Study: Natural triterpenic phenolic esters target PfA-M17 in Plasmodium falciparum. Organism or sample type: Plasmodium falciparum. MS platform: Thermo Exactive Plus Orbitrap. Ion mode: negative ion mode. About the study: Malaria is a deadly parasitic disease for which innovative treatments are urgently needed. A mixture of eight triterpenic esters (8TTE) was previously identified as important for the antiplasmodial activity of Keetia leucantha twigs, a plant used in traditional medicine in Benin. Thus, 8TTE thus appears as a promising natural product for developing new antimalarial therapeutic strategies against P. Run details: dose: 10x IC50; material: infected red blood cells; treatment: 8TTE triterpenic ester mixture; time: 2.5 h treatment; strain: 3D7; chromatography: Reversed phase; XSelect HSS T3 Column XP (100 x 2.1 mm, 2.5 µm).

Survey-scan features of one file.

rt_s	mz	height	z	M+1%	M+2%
1177	563.405	3.1e6	1	33	-
1177	575.405	2.5e6	1	31	-
1177	316.167	2.2e6	1	22	35
1177	271.210	1.5e6	-	-	-
1177	403.259	1.4e6	1	30	-
1177	341.196	1.2e6	-	-	-
1177	561.389	1.2e6	1	37	-
1177	306.183	1.2e6	-	-	-
1177	594.447	1.1e6	1	37	-
1177	579.400	1.1e6	1	35	-
1177	580.431	9.7e5	1	28	-
1177	373.222	9.0e5	-	-	-
1177	464.300	8.6e5	-	-	-
1177	431.311	7.2e5	-	-	-
1177	436.305	6.7e5	-	-	-
1177	489.332	6.2e5	-	-	-
1177	331.223	6.1e5	-	-	-
1177	523.374	5.9e5	-	-	-
1177	662.473	5.3e5	-	-	-
1177	477.332	4.8e5	-	-	-
1177	377.243	4.8e5	-	-	-
1177	264.160	4.5e5	-	-	-
1177	412.233	4.2e5	-	-	-
1177	382.259	4.5e6	1	24	-
1177	593.415	2.7e6	1	29	-
1177	521.358	2.2e6	1	27	-
1177	581.415	1.8e6	1	33	-
1177	384.238	1.6e6	1	19	-
1177	389.243	1.4e6	1	24	-
1177	507.342	8.4e5	-	-	-
1177	438.285	7.4e5	-	-	-
1177	579.472	5.6e5	-	-	-
1177	283.203	5.4e5	-	-	-
1177	440.300	4.6e5	-	-	-
1177	649.441	4.4e5	-	-	-
1178	577.420	1.5e6	1	36	-
1178	589.420	1.4e6	-	-	-
1178	424.306	1.1e6	1	34	-
1178	276.196	6.1e5	-	-	-
1178	357.190	6.0e5	-	-	-
1178	387.249	5.6e5	-	-	-
1178	579.436	4.2e5	-	-	-
1178	509.358	2.0e6	1	26	-
1178	565.420	1.3e6	1	32	-
1178	343.226	1.1e6	-	-	-
1178	553.421	8.6e5	-	-	-
1178	567.472	5.9e5	-	-	-
1178	417.332	4.3e5	-	-	-
1179	607.504	4.6e6	1	39	-
1179	338.233	1.8e6	-	-	-
1179	386.254	1.7e6	-	-	-
1179	290.175	1.2e6	-	-	-
1179	696.587	9.2e5	-	-	-
1179	304.168	7.9e5	-	-	-
1179	430.299	7.8e5	-	-	-
1179	542.477	5.0e5	-	-	-
1179	400.317	4.3e5	-	-	-
1179	638.546	4.3e5	-	-	-
1179	568.504	4.2e5	-	-	-
1179	304.191	4.2e5	-	-	-
1180	510.226	1.6e6	1	27	-
1180	611.535	1.4e6	1	51	-
1180	662.582	1.1e6	1	41	-
1180	636.529	1.1e6	1	41	-
1180	373.225	8.6e5	-	-	-
1180	704.556	7.7e5	1	41	-
1180	350.280	6.6e5	-	-	-
1180	457.400	5.0e5	-	-	-
1180	473.347	5.0e5	-	-	-
1180	635.535	4.7e5	-	-	-
1180	473.217	4.4e5	-	-	-
1180	595.504	3.3e6	1	37	-
1180	626.545	2.9e6	1	37	-
1180	664.561	1.0e6	1	45	-
1180	555.472	9.7e5	-	-	-
1180	394.306	4.3e5	-	-	-
1181	597.520	2.7e6	1	36	-
1181	585.519	8.7e5	-	-	-
1181	593.525	8.3e5	-	-	-
1181	680.593	7.7e5	1	50	-
1181	408.308	7.6e5	-	-	-
1181	636.566	5.5e5	-	-	-
1181	649.550	5.3e5	-	-	-
1181	640.525	5.0e5	-	-	-
1181	318.206	4.2e5	-	-	-
1181	432.329	2.6e6	1	23	-
1181	440.336	1.5e6	1	27	-
1181	357.311	1.5e6	-	-	-
1181	431.333	1.3e6	-	-	-
1181	362.281	1.2e6	-	-	-
1181	386.326	9.4e5	-	-	-
1181	402.338	8.3e5	-	-	-
1181	692.556	8.0e5	1	37	-
1181	452.337	7.7e5	-	-	-
1181	485.431	7.0e5	-	-	-
1181	612.528	6.6e5	-	-	-
1181	573.483	6.1e5	-	-	-
1181	676.488	5.6e5	-	-	-
1181	576.509	5.6e5	-	-	-
1181	329.207	5.5e5	-	-	-
1181	357.246	4.8e5	-	-	-
1181	537.462	4.7e5	-	-	-
1182	627.530	2.9e6	1	35	-
1182	373.270	2.8e6	1	21	-
1182	439.352	2.0e6	1	27	-
1182	285.217	1.7e6	-	-	-
1182	640.561	1.5e6	1	42	-
1182	427.316	1.5e6	1	26	-
1182	403.272	1.1e6	-	-	-
1182	577.493	8.4e5	-	-	-
1182	480.343	7.1e5	-	-	-
1182	553.457	5.7e5	-	-	-
1182	678.577	5.6e5	-	-	-
1182	610.549	4.5e5	-	-	-
1182	642.541	4.3e5	-	-	-
1182	328.248	1.5e6	1	20	-
1182	375.249	9.9e5	-	-	-
1182	351.222	8.6e5	-	-	-
1182	336.194	8.1e5	-	-	-
1182	321.194	5.0e5	-	-	-
1182	710.566	4.2e5	-	-	-
1183	349.225	2.7e6	-	-	-
1183	311.233	1.9e6	1	21	-
1183	952.460	1.7e6	1	57	-
1183	421.270	1.3e6	1	28	-
1183	342.263	1.3e6	-	-	-
1183	352.267	7.8e5	-	-	-
1183	581.524	5.9e5	-	-	-
1183	694.572	5.4e5	-	-	-
1183	265.180	5.3e5	-	-	-
1183	340.231	4.7e5	-	-	-
1183	664.489	4.7e5	-	-	-
1183	314.233	2.2e6	1	18	-
1183	389.316	1.1e6	-	-	-
1183	396.238	5.2e5	-	-	-
1183	290.188	4.9e5	-	-	-
1184	313.249	3.4e6	1	19	-
1184	608.536	1.9e6	1	41	-
1184	319.215	5.4e5	-	-	-
1185	369.275	4.0e6	-	-	-
1185	317.199	2.7e6	1	17	37
1185	373.233	1.4e6	-	-	-
1185	440.320	2.6e6	-	-	-
1185	485.395	1.2e6	-	-	-
1185	544.432	8.9e5	-	-	-
1185	386.273	8.9e5	-	-	-
1185	401.256	8.3e5	-	-	-
1185	324.254	7.2e5	-	-	-
1185	250.180	7.1e5	-	-	-
1185	338.269	5.1e5	-	-	-
1186	557.488	2.3e6	1	35	-
1186	499.374	1.2e6	1	32	-
1186	540.400	6.4e5	-	-	-
1186	511.374	1.7e6	1	27	-
1186	514.421	1.5e6	1	30	-
1186	598.442	1.2e6	1	31	-
1186	530.416	1.2e6	1	35	-
1186	596.463	1.1e6	1	35	-
1186	556.431	9.5e5	1	35	-
1186	529.384	8.1e5	-	-	-
1186	508.374	8.0e5	-	-	-
1186	542.416	6.9e5	-	-	-
1186	497.395	6.5e5	-	-	-
1186	527.405	5.7e5	-	-	-
1186	546.411	5.4e5	-	-	-
1186	554.415	5.2e5	-	-	-
1187	336.200	4.4e6	-	-	-
1187	531.400	3.6e6	1	26	-
1187	265.191	3.5e6	1	17	-
1187	525.389	3.3e6	1	27	-
1187	335.204	2.2e6	1	12	-
1187	291.196	2.0e6	1	12	52
1187	365.243	1.9e6	1	24	-
1187	624.530	1.5e6	1	34	-
1187	459.343	1.4e6	1	26	-
1187	584.463	9.9e5	1	37	-
1187	582.447	9.3e5	1	35	-
1187	600.458	8.7e5	1	31	-
1187	389.301	8.3e5	-	-	-
1187	477.353	7.9e5	-	-	-
1187	586.478	6.8e5	1	38	-
1187	471.379	6.7e5	-	-	-
1187	570.447	6.2e5	-	-	-
1187	539.405	6.1e5	-	-	-
1187	528.400	5.9e5	-	-	-
1187	527.369	5.7e5	-	-	-
1187	516.400	5.6e5	-	-	-
1187	566.452	5.3e5	-	-	-
1187	443.348	4.2e5	-	-	-
1187	406.279	4.2e5	-	-	-
1187	501.390	2.9e6	1	29	-
1187	568.431	8.9e5	1	34	-
1187	337.212	6.8e5	-	-	-
1187	279.243	6.5e5	-	-	-
1188	487.410	2.5e6	1	31	-
1188	345.238	2.2e6	1	18	-
1188	515.405	1.9e6	1	26	-
1188	451.353	7.2e5	-	-	-
1189	564.436	8.4e5	1	34	-
1189	337.249	3.8e6	1	20	-
1189	341.196	2.7e6	1	20	-
1189	336.254	1.3e6	1	22	61
1189	369.311	1.2e6	-	-	-
1189	306.183	8.6e5	-	-	-
1189	292.204	8.4e5	-	-	-
1189	661.551	7.3e5	1	47	-
1189	250.152	7.2e5	-	-	-
1189	561.389	7.2e5	1	36	-
1189	318.170	5.2e5	-	-	-
1190	370.214	3.9e6	1	25	31
1190	256.227	2.6e6	1	16	-
1190	283.191	1.8e6	1	16	-
1190	422.290	1.6e6	1	25	-
1190	553.421	1.4e6	-	-	-
1190	567.436	1.1e6	1	31	-
1190	539.441	6.5e5	-	-	-
1190	503.405	6.5e5	-	-	-
1190	405.251	1.4e6	1	22	32
1191	397.306	3.7e6	1	23	-
1191	308.222	1.7e6	1	17	-
1191	652.489	1.6e6	1	38	-
1191	583.431	1.6e6	1	27	-
1191	388.231	1.2e6	-	-	-
1191	489.368	1.1e6	-	-	-
1191	577.420	7.3e5	-	-	-
1191	387.235	6.0e5	-	-	-
1191	424.342	5.1e5	-	-	-
1191	620.460	4.6e5	-	-	-
1191	352.248	4.3e6	1	21	-
1191	262.180	2.0e6	1	17	-
1191	379.259	1.3e6	-	-	-
1191	650.473	1.1e6	1	34	-
1191	325.201	9.9e5	-	-	-
1191	636.494	9.9e5	1	46	-
1191	555.436	8.1e5	-	-	-
1191	535.410	7.8e5	-	-	-
1191	697.582	7.1e5	-	-	-
1191	650.509	6.6e5	-	-	-
1191	314.224	5.5e5	-	-	-
1191	638.510	5.3e5	-	-	-
1191	562.421	4.7e5	-	-	-
1191	340.259	4.6e5	-	-	-
1191	651.457	4.6e5	-	-	-
1191	344.224	4.3e5	-	-	-
1192	634.478	3.3e6	1	39	-
1192	388.269	1.3e6	1	23	-
1192	619.467	1.1e6	1	34	-
1192	450.346	6.9e5	-	-	-
1192	346.201	6.6e5	-	-	-
1192	622.478	5.9e5	-	-	-
1192	474.390	1.3e6	1	23	-
1192	321.217	9.0e5	-	-	-
1192	403.272	8.0e5	-	-	-
1192	546.426	7.1e5	-	-	-
1192	439.280	6.4e5	-	-	-
1193	256.191	3.4e6	1	16	-
1193	372.230	7.0e5	-	-	-
1193	578.415	6.4e5	1	43	-
1193	470.395	5.4e5	-	-	-
1194	383.327	1.5e6	1	25	-
1194	427.316	2.6e6	1	24	-
1194	277.144	2.6e6	1	18	-
1194	320.222	2.5e6	-	-	-
1194	385.306	1.9e6	1	22	-
1195	415.316	2.6e6	-	-	-
1195	378.228	2.0e6	1	24	-
1195	295.238	1.7e6	-	-	-
1195	332.186	1.5e6	1	19	-
1195	318.206	1.4e6	1	21	-
1195	307.202	5.8e5	-	-	-
1195	331.215	4.7e5	-	-	-
1195	306.207	2.6e6	1	20	-
1195	392.243	2.4e6	1	23	-
1195	332.222	1.6e6	1	20	-
1195	356.280	1.1e6	1	18	-
1195	364.248	6.8e5	-	-	-
1195	385.225	4.6e5	-	-	-
1196	386.290	2.7e6	1	24	-
1196	385.342	5.5e5	-	-	-
1196	321.225	5.0e5	-	-	-
1197	297.217	3.5e6	1	16	-
1197	319.215	2.6e6	-	-	-
1197	484.374	1.4e6	1	25	-
1197	359.210	9.4e5	-	-	-
1197	373.262	8.8e5	-	-	-
1197	321.212	7.5e5	-	-	-
1197	375.241	7.1e5	-	-	-
1197	293.175	5.5e5	-	-	-
1197	390.260	5.4e5	-	-	-
1197	460.330	5.4e5	-	-	-
1197	257.165	3.8e6	1	16	-
1197	408.274	2.2e6	1	28	-
1197	414.304	1.7e6	-	-	-
1197	399.249	1.6e6	1	24	-
1197	263.165	6.0e5	-	-	-
1198	441.296	1.8e6	-	-	-
1198	348.217	1.2e6	-	-	-
1198	451.280	7.2e5	-	-	-
1199	272.222	4.3e6	1	16	-
1199	447.335	6.3e5	-	-	-
1199	402.264	4.9e5	-	-	-
1199	308.199	4.5e5	-	-	-
1199	366.275	4.4e5	-	-	-
1200	411.358	2.8e6	1	25	-
1200	299.189	2.3e6	1	16	35
1200	527.432	1.9e6	1	37	-
1200	333.194	1.8e6	1	17	34
1200	524.369	7.7e5	-	-	-
1200	426.297	4.7e5	-	-	-
1200	442.299	4.2e5	-	-	-
1200	490.364	1.3e6	1	28	-
1200	689.556	4.7e5	-	-	-
1201	425.337	2.8e6	1	27	-
1201	302.233	2.1e6	1	18	-
1201	635.546	8.6e5	1	36	-
1201	289.212	7.7e5	-	-	-
1201	387.249	5.6e5	-	-	-
1201	736.182	4.5e5	-	-	-
1201	385.270	3.7e6	-	-	-
1201	548.442	1.3e6	1	32	-
1201	582.447	9.4e5	1	29	-
1201	441.368	7.5e5	-	-	-
1201	437.264	5.9e5	-	-	-
1201	669.552	5.0e5	-	-	-
1201	523.410	4.3e5	-	-	-
1202	354.264	2.9e6	1	19	-
1202	252.160	1.8e6	1	17	-
1202	465.303	1.7e6	1	26	-
1202	550.458	1.0e6	-	-	-
1202	496.411	6.7e5	-	-	-
1202	652.489	6.0e5	-	-	-
1202	424.269	5.7e5	-	-	-
1202	250.144	5.0e5	-	-	-
1202	407.327	4.9e5	-	-	-
1202	405.233	4.3e5	-	-	-
1203	301.204	2.8e6	1	17	35
1203	403.236	1.5e6	-	-	-
1203	262.180	1.5e6	-	-	-
1203	326.247	6.8e5	-	-	-
1203	347.233	1.4e6	1	22	-
1203	378.264	1.3e6	1	22	-
1203	584.463	9.1e5	-	-	-
1203	407.254	8.3e5	-	-	-
1203	553.421	5.0e5	-	-	-
1203	313.165	4.3e5	-	-	-
1204	304.168	1.7e6	-	-	-
1204	345.238	1.1e6	-	-	-
1204	371.246	9.6e5	1	38	33
1204	495.343	7.4e5	-	-	-
1204	306.165	6.2e5	-	-	-
1204	492.379	5.3e5	-	-	-
1204	335.269	2.5e6	1	23	-
1204	449.301	1.6e6	1	24	-
1204	423.285	1.4e6	1	25	-
1204	526.385	1.1e6	1	30	-
1204	389.264	8.6e5	-	-	-
1204	511.373	7.5e5	-	-	-
1204	417.275	5.5e5	-	-	-
1204	351.205	5.0e5	-	-	-
1204	276.196	4.5e5	-	-	-
1204	377.293	4.4e5	-	-	-
1204	377.257	4.2e5	-	-	-
1205	401.337	4.6e6	1	25	-
1205	465.368	1.9e6	-	-	-
1205	320.199	1.9e6	-	-	-
1205	344.199	1.0e6	-	-	-
1205	258.197	8.7e5	-	-	-
1205	430.279	5.8e5	-	-	-
1205	298.238	5.3e5	-	-	-
1205	264.196	3.0e6	1	18	-
1205	493.327	7.7e5	-	-	-
1205	331.215	4.8e5	-	-	-
1205	351.300	4.2e5	-	-	-
1206	372.285	1.5e6	1	20	-
1206	358.270	1.1e6	-	-	-
1206	431.290	5.5e5	-	-	-
1206	370.260	3.5e6	1	20	34
1206	358.259	3.1e6	1	21	-
1206	334.285	2.5e6	1	22	-
1206	479.384	2.1e6	1	30	-
1206	288.217	1.7e6	1	18	-
1206	326.196	7.9e5	-	-	-
1206	402.248	4.2e5	-	-	-
1207	365.280	3.2e6	1	20	-
1207	401.256	2.2e6	1	22	33
1207	433.270	4.6e5	-	-	-
1208	461.301	1.2e6	1	30	-
1208	592.431	6.2e5	-	-	-
1208	327.264	4.2e5	-	-	-
1208	361.270	2.7e6	1	18	-
1209	335.233	4.6e6	1	20	-
1209	430.327	6.5e5	-	-	-
1209	301.249	6.0e5	-	-	-
1209	292.191	4.1e6	1	21	-
1209	373.233	1.2e6	-	-	-
1209	465.295	1.1e6	-	-	-
1209	386.290	8.4e5	-	-	-
1209	265.191	8.0e5	-	-	-
1209	261.196	6.8e5	-	-	-
1209	322.196	6.6e5	-	-	-
